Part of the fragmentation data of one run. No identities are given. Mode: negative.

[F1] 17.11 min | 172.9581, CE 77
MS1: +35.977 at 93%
mz 40.503 abund 16
mz 41.433 abund 17
mz 43.487 abund 16
mz 57.710 abund 15
mz 76.970 abund 249
mz 80.447 abund 20
mz 112.326 abund 20
mz 137.808 abund 17
mz 154.948 abund 999
mz 172.958 abund 89

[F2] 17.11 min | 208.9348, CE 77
mz 47.338 abund 831
mz 55.495 abund 835
mz 59.338 abund 866
mz 79.010 abund 894
mz 123.199 abund 870
mz 125.863 abund 999
mz 131.485 abund 883

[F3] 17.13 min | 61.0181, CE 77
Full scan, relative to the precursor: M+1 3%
mz 60.993 abund 8
mz 61.018 abund 999

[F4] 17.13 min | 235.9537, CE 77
mz 59.014 abund 999
mz 95.258 abund 741
mz 125.312 abund 980
mz 164.224 abund 704

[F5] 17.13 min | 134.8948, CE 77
mz 40.603 abund 51
mz 77.816 abund 42
mz 99.926 abund 159
mz 134.895 abund 999

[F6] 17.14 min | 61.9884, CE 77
mz 45.994 abund 69
mz 61.988 abund 999

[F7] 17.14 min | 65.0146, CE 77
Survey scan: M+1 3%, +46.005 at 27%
mz 49.491 abund 36
mz 65.015 abund 999

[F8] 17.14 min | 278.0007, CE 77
mz 52.159 abund 899
mz 61.988 abund 944
mz 71.147 abund 918
mz 72.176 abund 999
mz 75.173 abund 921
mz 89.524 abund 805

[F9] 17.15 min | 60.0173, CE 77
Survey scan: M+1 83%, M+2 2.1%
mz 60.017 abund 999

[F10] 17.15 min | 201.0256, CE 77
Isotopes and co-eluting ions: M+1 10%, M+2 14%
mz 54.073 abund 34
mz 59.014 abund 999
mz 157.036 abund 52
mz 201.026 abund 56

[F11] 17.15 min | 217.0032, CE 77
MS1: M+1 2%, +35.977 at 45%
mz 59.014 abund 999
mz 174.994 abund 377
mz 175.011 abund 65
mz 217.004 abund 92

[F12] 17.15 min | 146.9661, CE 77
mz 46.062 abund 76
mz 61.988 abund 999
mz 87.010 abund 68
mz 99.052 abund 57
mz 137.868 abund 58

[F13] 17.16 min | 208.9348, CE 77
mz 105.133 abund 900
mz 110.074 abund 999
mz 124.584 abund 835

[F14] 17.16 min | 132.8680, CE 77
mz 43.019 abund 161
mz 71.014 abund 725
mz 72.994 abund 159
mz 115.004 abund 999
mz 132.868 abund 666

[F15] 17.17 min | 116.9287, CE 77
mz 73.030 abund 48
mz 99.926 abund 376
mz 116.929 abund 999

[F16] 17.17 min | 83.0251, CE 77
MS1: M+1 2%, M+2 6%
mz 41.015 abund 368
mz 83.025 abund 999

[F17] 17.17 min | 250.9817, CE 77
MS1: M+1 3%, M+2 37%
mz 53.227 abund 593
mz 67.324 abund 489
mz 167.561 abund 537
mz 179.656 abund 522
mz 196.995 abund 999
mz 210.790 abund 575

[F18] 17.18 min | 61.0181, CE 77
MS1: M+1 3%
mz 60.993 abund 10
mz 61.018 abund 999

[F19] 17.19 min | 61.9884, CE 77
mz 45.994 abund 54
mz 61.988 abund 999

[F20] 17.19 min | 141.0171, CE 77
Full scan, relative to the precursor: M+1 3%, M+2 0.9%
mz 43.251 abund 12
mz 52.787 abund 11
mz 54.116 abund 11
mz 59.014 abund 999
mz 78.189 abund 12
mz 79.296 abund 13
mz 81.746 abund 11
mz 84.975 abund 11
mz 109.354 abund 12
mz 118.001 abund 13
mz 120.223 abund 14

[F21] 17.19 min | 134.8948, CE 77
mz 66.881 abund 47
mz 99.926 abund 163
mz 134.895 abund 999

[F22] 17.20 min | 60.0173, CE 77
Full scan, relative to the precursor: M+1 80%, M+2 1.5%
mz 60.017 abund 999

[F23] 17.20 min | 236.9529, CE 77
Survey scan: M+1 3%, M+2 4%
mz 76.970 abund 43
mz 80.083 abund 37
mz 94.951 abund 37
mz 99.926 abund 360
mz 100.934 abund 70
mz 116.929 abund 999

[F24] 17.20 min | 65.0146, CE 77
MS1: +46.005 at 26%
mz 44.286 abund 42
mz 65.015 abund 999

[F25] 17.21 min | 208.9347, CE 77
mz 47.087 abund 947
mz 60.662 abund 999

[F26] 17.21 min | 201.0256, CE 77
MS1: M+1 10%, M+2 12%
mz 59.014 abund 999
mz 91.067 abund 35
mz 157.036 abund 59
mz 167.205 abund 29
mz 201.027 abund 39

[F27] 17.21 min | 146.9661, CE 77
mz 41.672 abund 70
mz 52.048 abund 67
mz 61.988 abund 999
mz 76.721 abund 67
mz 79.607 abund 59
mz 85.833 abund 62
mz 145.294 abund 65

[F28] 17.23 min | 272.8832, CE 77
mz 99.926 abund 376
mz 116.929 abund 999
mz 215.981 abund 28
mz 254.874 abund 44
mz 272.883 abund 132

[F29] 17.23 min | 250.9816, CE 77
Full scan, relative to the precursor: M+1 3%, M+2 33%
mz 50.464 abund 806
mz 51.653 abund 919
mz 55.289 abund 887
mz 82.462 abund 999
mz 121.541 abund 940
mz 175.424 abund 970

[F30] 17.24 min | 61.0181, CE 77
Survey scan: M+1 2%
mz 60.993 abund 7
mz 61.018 abund 999

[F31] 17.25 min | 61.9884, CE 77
mz 45.993 abund 67
mz 61.988 abund 999

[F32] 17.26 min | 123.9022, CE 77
mz 94.030 abund 146
mz 101.854 abund 106
mz 123.902 abund 999

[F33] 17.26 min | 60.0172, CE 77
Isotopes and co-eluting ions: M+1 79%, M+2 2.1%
mz 60.017 abund 999

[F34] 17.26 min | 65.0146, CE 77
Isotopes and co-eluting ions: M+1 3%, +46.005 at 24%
mz 64.007 abund 46
mz 65.015 abund 999

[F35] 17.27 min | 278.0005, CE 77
mz 61.989 abund 999
mz 77.229 abund 719
mz 114.157 abund 662
mz 115.959 abund 693

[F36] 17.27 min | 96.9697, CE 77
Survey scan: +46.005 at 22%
mz 78.959 abund 999
mz 96.970 abund 260

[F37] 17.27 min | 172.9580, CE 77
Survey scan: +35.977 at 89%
mz 59.967 abund 25
mz 76.970 abund 234
mz 136.937 abund 28
mz 154.948 abund 999
mz 172.958 abund 49

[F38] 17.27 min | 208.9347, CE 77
mz 75.284 abund 999
mz 77.543 abund 727
mz 78.620 abund 750
mz 133.570 abund 879
mz 137.310 abund 946

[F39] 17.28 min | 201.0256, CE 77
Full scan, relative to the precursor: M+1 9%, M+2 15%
mz 59.014 abund 999
mz 97.954 abund 31
mz 157.036 abund 73
mz 201.026 abund 42

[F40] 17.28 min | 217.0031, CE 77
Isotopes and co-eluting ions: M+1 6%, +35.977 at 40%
mz 59.014 abund 999
mz 95.696 abund 58
mz 99.732 abund 59
mz 106.812 abund 74
mz 174.993 abund 279
mz 208.512 abund 61
mz 217.003 abund 68

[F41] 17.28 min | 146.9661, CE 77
mz 42.479 abund 55
mz 43.130 abund 55
mz 45.993 abund 70
mz 47.359 abund 62
mz 61.988 abund 999
mz 74.413 abund 54
mz 91.433 abund 54

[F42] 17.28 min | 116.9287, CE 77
mz 66.061 abund 13
mz 71.050 abund 18
mz 73.029 abund 63
mz 99.926 abund 288
mz 116.929 abund 999

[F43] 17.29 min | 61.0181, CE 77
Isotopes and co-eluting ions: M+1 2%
mz 60.993 abund 8
mz 61.018 abund 999

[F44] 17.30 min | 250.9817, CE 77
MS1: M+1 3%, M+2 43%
mz 53.366 abund 839
mz 80.605 abund 900
mz 104.121 abund 844
mz 232.853 abund 999

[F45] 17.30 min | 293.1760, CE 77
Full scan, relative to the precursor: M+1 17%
mz 57.893 abund 105
mz 71.014 abund 142
mz 163.992 abund 93
mz 188.896 abund 100
mz 192.115 abund 94
mz 214.915 abund 114
mz 220.146 abund 554
mz 221.154 abund 999
mz 236.106 abund 506
mz 274.881 abund 400
mz 293.177 abund 92

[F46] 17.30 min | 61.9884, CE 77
mz 45.994 abund 66
mz 61.988 abund 999

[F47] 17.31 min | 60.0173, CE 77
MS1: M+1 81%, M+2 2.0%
mz 60.017 abund 999

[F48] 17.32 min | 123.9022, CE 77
mz 40.373 abund 72
mz 43.380 abund 92
mz 53.796 abund 92
mz 65.190 abund 92
mz 82.565 abund 85
mz 94.030 abund 167
mz 123.902 abund 999

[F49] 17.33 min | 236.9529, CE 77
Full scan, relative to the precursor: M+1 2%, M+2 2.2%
mz 55.797 abund 56
mz 57.237 abund 40
mz 58.620 abund 38
mz 61.408 abund 41
mz 99.926 abund 398
mz 111.262 abund 39
mz 116.929 abund 999
mz 118.289 abund 47
mz 158.036 abund 38

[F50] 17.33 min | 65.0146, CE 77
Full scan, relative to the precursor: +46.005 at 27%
mz 64.007 abund 34
mz 65.015 abund 999

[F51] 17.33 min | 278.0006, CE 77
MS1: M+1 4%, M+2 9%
mz 88.806 abund 999
mz 111.946 abund 941
mz 121.429 abund 960
mz 165.229 abund 893
mz 174.645 abund 850

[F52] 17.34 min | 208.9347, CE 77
mz 59.211 abund 820
mz 75.285 abund 999
mz 118.819 abund 935
mz 163.421 abund 935

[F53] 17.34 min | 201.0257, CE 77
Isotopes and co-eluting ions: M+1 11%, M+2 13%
mz 52.049 abund 23
mz 59.014 abund 999
mz 138.145 abund 25
mz 157.036 abund 62
mz 201.025 abund 68

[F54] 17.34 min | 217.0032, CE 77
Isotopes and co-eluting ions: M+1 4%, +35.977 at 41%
mz 55.171 abund 63
mz 59.014 abund 999
mz 77.436 abund 60
mz 98.722 abund 53
mz 111.080 abund 53
mz 167.648 abund 50
mz 174.993 abund 227
mz 175.282 abund 55
mz 196.343 abund 66

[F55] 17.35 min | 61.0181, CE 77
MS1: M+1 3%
mz 60.993 abund 7
mz 61.018 abund 999

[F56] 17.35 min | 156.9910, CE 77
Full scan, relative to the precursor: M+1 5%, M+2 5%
mz 47.730 abund 92
mz 49.258 abund 78
mz 59.014 abund 999
mz 69.489 abund 75
mz 85.698 abund 71
mz 95.346 abund 86

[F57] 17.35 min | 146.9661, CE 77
mz 43.066 abund 66
mz 44.031 abund 71
mz 61.988 abund 999
mz 71.964 abund 68
mz 133.101 abund 77
mz 134.109 abund 63

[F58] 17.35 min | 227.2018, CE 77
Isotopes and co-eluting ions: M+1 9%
mz 60.082 abund 195
mz 227.202 abund 999

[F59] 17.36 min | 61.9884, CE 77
mz 45.994 abund 65
mz 61.988 abund 999

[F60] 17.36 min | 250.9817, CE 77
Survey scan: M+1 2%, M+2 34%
mz 55.879 abund 866
mz 94.978 abund 999
mz 156.043 abund 948
mz 223.644 abund 915

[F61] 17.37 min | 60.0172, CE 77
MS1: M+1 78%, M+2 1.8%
mz 60.017 abund 999

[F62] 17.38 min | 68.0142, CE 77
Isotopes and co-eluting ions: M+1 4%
mz 50.004 abund 597
mz 68.014 abund 999

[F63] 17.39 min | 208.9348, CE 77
mz 96.948 abund 963
mz 110.002 abund 905
mz 121.018 abund 999
mz 123.991 abund 987
mz 134.078 abund 979

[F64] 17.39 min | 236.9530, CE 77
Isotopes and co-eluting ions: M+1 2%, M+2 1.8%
mz 99.926 abund 293
mz 100.934 abund 72
mz 116.929 abund 999
mz 165.886 abund 45

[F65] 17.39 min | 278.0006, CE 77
mz 52.745 abund 698
mz 61.988 abund 999
mz 78.657 abund 823
mz 97.611 abund 859
mz 188.483 abund 849
mz 233.562 abund 783
mz 264.371 abund 767

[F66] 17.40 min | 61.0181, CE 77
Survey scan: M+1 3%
mz 60.993 abund 7
mz 61.018 abund 999

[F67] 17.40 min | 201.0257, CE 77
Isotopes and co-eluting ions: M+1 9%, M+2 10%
mz 59.014 abund 999
mz 59.940 abund 26
mz 102.005 abund 24
mz 157.036 abund 71

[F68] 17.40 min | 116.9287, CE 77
mz 59.014 abund 24
mz 73.030 abund 58
mz 99.926 abund 369
mz 116.929 abund 999

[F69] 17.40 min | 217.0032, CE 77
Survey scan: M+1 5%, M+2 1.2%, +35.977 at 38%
mz 48.391 abund 59
mz 49.131 abund 75
mz 59.014 abund 999
mz 86.711 abund 61
mz 91.246 abund 55
mz 174.993 abund 237
mz 217.005 abund 84

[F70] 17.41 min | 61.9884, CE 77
mz 45.994 abund 66
mz 61.988 abund 999

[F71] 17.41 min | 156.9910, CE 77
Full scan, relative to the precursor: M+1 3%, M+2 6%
mz 43.150 abund 88
mz 58.703 abund 79
mz 59.014 abund 999
mz 98.684 abund 93

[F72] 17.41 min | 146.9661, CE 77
mz 44.490 abund 67
mz 53.858 abund 63
mz 61.989 abund 999
mz 87.175 abund 68
mz 128.268 abund 74

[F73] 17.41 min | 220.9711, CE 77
mz 59.014 abund 373
mz 76.970 abund 419
mz 89.060 abund 313
mz 176.198 abund 337
mz 178.984 abund 999

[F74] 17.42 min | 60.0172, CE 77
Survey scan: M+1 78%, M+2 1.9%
mz 60.017 abund 999

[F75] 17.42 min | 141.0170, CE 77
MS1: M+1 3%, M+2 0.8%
mz 59.014 abund 999

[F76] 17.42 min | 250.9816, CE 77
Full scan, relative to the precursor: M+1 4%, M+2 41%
mz 52.369 abund 845
mz 54.078 abund 937
mz 56.971 abund 775
mz 61.510 abund 820
mz 69.350 abund 999
mz 104.506 abund 954

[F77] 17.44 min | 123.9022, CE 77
mz 41.783 abund 113
mz 48.317 abund 135
mz 52.157 abund 106
mz 70.743 abund 122
mz 94.030 abund 239
mz 123.902 abund 999

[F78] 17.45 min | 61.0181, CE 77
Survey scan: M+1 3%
mz 61.018 abund 999

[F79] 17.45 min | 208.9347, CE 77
mz 52.914 abund 867
mz 54.241 abund 999
mz 94.679 abund 952
mz 107.207 abund 952
mz 125.985 abund 869
mz 140.400 abund 899

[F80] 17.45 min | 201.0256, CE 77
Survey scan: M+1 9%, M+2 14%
mz 51.806 abund 24
mz 55.719 abund 25
mz 59.014 abund 999
mz 71.753 abund 24
mz 74.644 abund 26
mz 84.519 abund 21
mz 111.622 abund 22
mz 126.217 abund 23
mz 157.036 abund 68
mz 201.026 abund 35

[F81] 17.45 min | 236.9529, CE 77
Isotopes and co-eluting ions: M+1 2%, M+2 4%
mz 50.192 abund 45
mz 55.722 abund 49
mz 67.382 abund 49
mz 99.926 abund 318
mz 100.934 abund 75
mz 116.929 abund 999

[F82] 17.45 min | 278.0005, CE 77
mz 54.957 abund 683
mz 61.988 abund 999
mz 117.002 abund 721
mz 212.888 abund 788
mz 218.828 abund 763

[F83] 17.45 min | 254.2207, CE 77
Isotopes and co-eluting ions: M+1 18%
mz 58.715 abund 354
mz 64.166 abund 311
mz 64.521 abund 338
mz 74.319 abund 318
mz 83.501 abund 391
mz 83.955 abund 318
mz 254.221 abund 999

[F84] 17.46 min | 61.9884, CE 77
mz 45.993 abund 71
mz 61.988 abund 999

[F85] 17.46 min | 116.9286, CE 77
mz 42.997 abund 16
mz 73.030 abund 64
mz 99.926 abund 320
mz 103.016 abund 16
mz 116.929 abund 999

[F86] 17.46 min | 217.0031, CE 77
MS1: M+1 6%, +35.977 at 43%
mz 55.920 abund 79
mz 59.014 abund 999
mz 174.993 abund 369
mz 187.859 abund 67

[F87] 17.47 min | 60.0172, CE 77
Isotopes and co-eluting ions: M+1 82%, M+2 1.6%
mz 60.017 abund 999

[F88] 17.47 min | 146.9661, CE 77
mz 40.848 abund 61
mz 50.724 abund 64
mz 59.398 abund 54
mz 59.886 abund 56
mz 60.445 abund 53
mz 61.988 abund 999
mz 66.302 abund 56
mz 74.833 abund 59

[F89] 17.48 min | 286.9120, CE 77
mz 61.963 abund 95
mz 154.947 abund 199
mz 159.898 abund 78
mz 203.819 abund 74
mz 214.913 abund 397
mz 232.925 abund 999
mz 264.197 abund 94

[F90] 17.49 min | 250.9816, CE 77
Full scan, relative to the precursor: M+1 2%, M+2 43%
mz 54.458 abund 713
mz 60.617 abund 660
mz 61.210 abund 607
mz 61.341 abund 619
mz 82.453 abund 564
mz 116.904 abund 673
mz 164.158 abund 813
mz 211.616 abund 999

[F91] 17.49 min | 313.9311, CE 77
mz 53.133 abund 74
mz 61.988 abund 999
mz 89.171 abund 80
mz 128.667 abund 95
mz 128.757 abund 76
mz 185.602 abund 81
mz 299.176 abund 106

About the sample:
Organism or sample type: Escherichia coli
Mass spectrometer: Thermo Orbitrap Exploris 240
This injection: strain: clinical isolate; material: bacterial cell pellet; time: 2 h; dose: 4x MIC
Data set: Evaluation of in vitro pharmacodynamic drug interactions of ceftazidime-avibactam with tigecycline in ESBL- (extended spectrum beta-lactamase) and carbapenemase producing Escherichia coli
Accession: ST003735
